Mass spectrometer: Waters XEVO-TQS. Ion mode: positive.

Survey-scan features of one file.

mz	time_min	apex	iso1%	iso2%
622.298	8.37	2.2e7	-	-
622.234	8.37	1.9e7	-	-
621.914	8.37	1.8e7	-	-
150.060	8.42	3.0e7	-	-
149.804	8.42	2.6e7	-	-
149.740	8.42	2.4e7	-	-
621.850	8.42	1.8e7	-	-
577.748	8.42	1.7e7	-	-
490.053	8.42	1.6e7	-	-
149.996	8.47	3.3e7	-	-
150.125	8.47	3.1e7	-	-
150.317	8.47	3.0e7	-	-
150.253	8.47	3.0e7	-	-
149.868	8.47	2.7e7	-	-
150.381	8.47	2.4e7	-	-
578.132	8.47	2.1e7	-	-
149.676	8.47	2.0e7	-	-
578.388	8.47	1.9e7	-	-
577.876	8.47	1.8e7	-	-
150.189	8.53	2.9e7	-	-
578.196	8.53	2.2e7	-	-
577.812	8.53	1.8e7	-	-
578.452	8.53	1.7e7	-	-
578.324	8.58	1.9e7	-	-
578.260	8.63	2.1e7	-	-
622.362	8.63	2.0e7	-	-
622.170	8.63	1.9e7	-	-
490.181	8.63	1.6e7	-	-
622.042	8.69	1.9e7	-	-
621.978	8.74	2.0e7	-	-
490.245	8.74	1.9e7	-	-
489.989	8.74	1.6e7	-	-
490.117	8.79	1.8e7	-	-
489.861	8.79	1.7e7	-	-
490.309	8.84	1.7e7	-	-
577.940	8.90	1.9e7	-	-
622.426	8.90	1.7e7	-	-
578.516	8.90	1.5e7	-	-
710.246	8.90	1.5e7	-	-
666.272	8.95	1.7e7	-	-
665.952	8.95	1.6e7	-	-
666.016	9.00	1.7e7	-	-
666.208	9.00	1.6e7	-	-
683.874	9.27	4.9e7	-	-
684.066	9.27	4.3e7	-	-
684.130	9.27	4.2e7	-	-
684.195	9.27	4.1e7	-	-
683.618	9.27	4.0e7	-	-
684.258	9.27	3.6e7	-	-
684.322	9.27	3.5e7	-	-
684.835	9.27	3.4e7	-	-
684.899	9.27	3.4e7	-	-
684.450	9.27	3.3e7	-	-
685.027	9.27	3.2e7	-	-
684.771	9.27	3.2e7	-	-
684.643	9.27	3.2e7	-	-
684.963	9.27	3.1e7	-	-
685.091	9.27	3.0e7	-	-
684.706	9.27	2.9e7	-	-
685.219	9.27	2.7e7	-	-
685.795	9.27	2.6e7	-	-
685.411	9.27	2.4e7	-	-
686.307	9.27	2.1e7	-	-
686.243	9.27	1.9e7	-	-
686.371	9.27	1.8e7	-	-
684.387	9.32	3.6e7	-	-
683.554	9.32	3.6e7	-	-
683.490	9.32	3.1e7	-	-
683.426	9.32	2.6e7	-	-
685.475	9.32	2.6e7	-	-
685.667	9.32	2.5e7	-	-
685.539	9.32	2.5e7	-	-
686.179	9.32	2.4e7	-	-
683.362	9.32	1.7e7	-	-
757.931	9.37	8.1e7	-	-
757.995	9.37	7.5e7	-	-
757.867	9.37	7.4e7	-	-
757.803	9.37	7.3e7	-	-
758.059	9.37	7.3e7	-	-
757.739	9.37	7.2e7	-	-
758.123	9.37	6.7e7	-	-
757.675	9.37	6.7e7	-	-
757.611	9.37	6.3e7	-	-
758.187	9.37	6.3e7	-	-
757.547	9.37	6.1e7	-	-
758.251	9.37	5.8e7	-	-
758.955	9.37	5.8e7	-	-
758.315	9.37	5.7e7	-	-
758.507	9.37	5.6e7	-	-
758.571	9.37	5.5e7	-	-
758.699	9.37	5.5e7	-	-
758.891	9.37	5.5e7	-	-
758.827	9.37	5.4e7	-	-
759.083	9.37	5.3e7	-	-
758.763	9.37	5.2e7	-	-
758.379	9.37	5.2e7	-	-
758.635	9.37	5.2e7	-	-
759.019	9.37	5.2e7	-	-
758.443	9.37	5.2e7	-	-
759.147	9.37	5.1e7	-	-
759.851	9.37	4.7e7	-	-
760.043	9.37	4.6e7	-	-
759.979	9.37	4.6e7	-	-
757.483	9.37	4.6e7	-	-
759.403	9.37	4.6e7	-	-
759.915	9.37	4.6e7	-	-
759.339	9.37	4.6e7	-	-
759.659	9.37	4.5e7	-	-
759.531	9.37	4.5e7	-	-
759.723	9.37	4.4e7	-	-
759.787	9.37	4.4e7	-	-
760.107	9.37	4.4e7	-	-
759.467	9.37	4.4e7	-	-
759.211	9.37	4.3e7	-	-
759.595	9.37	4.3e7	-	-
757.419	9.37	4.1e7	-	-
760.299	9.37	3.7e7	-	-
760.171	9.37	3.7e7	-	-
760.235	9.37	3.4e7	-	-
760.363	9.37	3.3e7	-	-
760.683	9.37	2.8e7	-	-
757.355	9.37	2.7e7	-	-
760.427	9.37	2.7e7	-	-
760.491	9.37	2.6e7	-	-
760.939	9.37	2.5e7	-	-
760.747	9.37	2.5e7	-	-
760.555	9.37	2.4e7	-	-
760.619	9.37	2.3e7	-	-
760.811	9.37	2.3e7	-	-
761.003	9.37	2.2e7	-	-
760.875	9.37	2.2e7	-	-
761.067	9.37	2.0e7	-	-
761.259	9.37	1.9e7	-	-
761.131	9.37	1.8e7	-	-
757.291	9.37	1.8e7	-	-
761.323	9.37	1.6e7	-	-
759.275	9.42	4.5e7	-	-
761.195	9.42	2.2e7	-	-
832.882	9.48	2.9e7	-	-
834.034	9.48	2.5e7	-	-
834.290	9.48	1.9e7	-	-
831.858	9.53	3.7e7	-	-
831.730	9.53	3.7e7	-	-
831.922	9.53	3.7e7	-	-
831.794	9.53	3.6e7	-	-
832.114	9.53	3.6e7	-	-
831.986	9.53	3.6e7	-	-
831.666	9.53	3.6e7	-	-
832.050	9.53	3.5e7	-	-
832.434	9.53	3.4e7	-	-
832.306	9.53	3.3e7	-	-
831.602	9.53	3.3e7	-	-
832.370	9.53	3.3e7	-	-
832.178	9.53	3.3e7	-	-
833.010	9.53	3.3e7	-	-
832.242	9.53	3.1e7	-	-
832.562	9.53	3.1e7	-	-
832.754	9.53	3.0e7	-	-
832.626	9.53	2.9e7	-	-
832.946	9.53	2.9e7	-	-
832.818	9.53	2.9e7	-	-
833.202	9.53	2.9e7	-	-
832.690	9.53	2.8e7	-	-
832.498	9.53	2.8e7	-	-
831.474	9.53	2.8e7	-	-
833.394	9.53	2.8e7	-	-
833.906	9.53	2.7e7	-	-
831.538	9.53	2.7e7	-	-
833.074	9.53	2.7e7	-	-
833.138	9.53	2.6e7	-	-
833.842	9.53	2.6e7	-	-
833.714	9.53	2.6e7	-	-
833.778	9.53	2.6e7	-	-
833.522	9.53	2.6e7	-	-
833.970	9.53	2.5e7	-	-
833.458	9.53	2.5e7	-	-
833.330	9.53	2.5e7	-	-
833.266	9.53	2.5e7	-	-
833.650	9.53	2.4e7	-	-
831.410	9.53	2.3e7	-	-
834.226	9.53	2.3e7	-	-
834.098	9.53	2.3e7	-	-
833.586	9.53	2.2e7	-	-
834.162	9.53	1.9e7	-	-
834.354	9.53	1.9e7	-	-
834.738	9.53	1.8e7	-	-
834.418	9.53	1.6e7	-	-
834.482	9.53	1.6e7	-	-
834.930	9.53	1.6e7	-	-
831.346	9.53	1.5e7	-	-
834.674	9.53	1.5e7	-	-
571.283	9.63	1.6e7	-	-
571.411	9.63	1.6e7	-	-
569.875	9.63	1.5e7	-	-
570.899	9.63	1.5e7	-	-
571.027	9.69	1.6e7	-	-
571.347	9.74	1.6e7	-	-
571.219	9.74	1.6e7	-	-
842.291	9.79	1.6e7	-	-
842.227	9.79	1.6e7	-	-
